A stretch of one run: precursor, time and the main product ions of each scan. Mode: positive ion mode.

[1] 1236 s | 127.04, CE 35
126.50 1000

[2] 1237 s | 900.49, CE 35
900.10 1000

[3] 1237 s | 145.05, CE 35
144.56 1000

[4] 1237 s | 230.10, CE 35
212.88 1000

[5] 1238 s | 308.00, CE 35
283.10 1000
288.88 974
233.80 751
198.89 690
234.96 355

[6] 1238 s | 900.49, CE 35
900.15 1000

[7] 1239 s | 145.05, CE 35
98.90 1000

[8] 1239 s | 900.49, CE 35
882.41 1000
898.41 783
852.61 463
883.94 420
458.65 357
871.96 327
827.00 325
720.55 235
731.89 230
619.04 187
609.05 161
546.40 139
862.45 113
671.12 107
811.60 92
317.30 86
423.89 83
780.11 70
628.79 54

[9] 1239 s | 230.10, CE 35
213.18 1000

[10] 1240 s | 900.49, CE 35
900.09 1000

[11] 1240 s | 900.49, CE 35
898.68 1000
882.92 95
894.13 71
435.58 62
396.14 57
353.85 50
694.27 49
696.98 46
885.03 42
896.40 41
856.64 40

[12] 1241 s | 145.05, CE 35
144.57 1000

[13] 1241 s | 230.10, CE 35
212.86 1000

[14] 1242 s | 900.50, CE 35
900.08 1000

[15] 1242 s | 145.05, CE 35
144.51 1000

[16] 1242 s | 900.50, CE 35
900.43 1000
884.35 7
885.23 7

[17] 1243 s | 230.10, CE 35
211.76 1000
170.06 64

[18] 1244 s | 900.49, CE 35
900.19 1000

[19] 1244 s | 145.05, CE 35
144.70 1000

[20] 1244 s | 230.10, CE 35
212.76 1000

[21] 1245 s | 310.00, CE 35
291.86 1000
292.79 331
249.91 212
251.90 99

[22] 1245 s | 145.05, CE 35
144.54 1000

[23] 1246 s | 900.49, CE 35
900.12 1000

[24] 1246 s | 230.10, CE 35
229.58 1000

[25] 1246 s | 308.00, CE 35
289.71 1000
286.89 190
248.78 168
261.91 79
160.90 54
280.74 49
168.94 41

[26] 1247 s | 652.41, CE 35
633.71 1000
592.11 214
593.07 166
573.95 146
635.02 62

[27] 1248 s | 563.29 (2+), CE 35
554.08 1000
651.69 449
652.69 248
633.78 159
456.40 149
634.89 110
489.77 66
294.66 54
553.14 43
650.89 40

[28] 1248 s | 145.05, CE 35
142.88 1000

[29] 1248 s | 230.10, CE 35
212.83 1000
193.79 191

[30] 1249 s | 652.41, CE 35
633.74 1000
592.01 119
573.95 63
593.09 44

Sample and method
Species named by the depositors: Solanum lycopersicum
Acquired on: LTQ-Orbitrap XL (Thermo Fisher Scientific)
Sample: organism: Solanum lycopersicum; tissue: fruit; ecotype: Micro-Tom
Project: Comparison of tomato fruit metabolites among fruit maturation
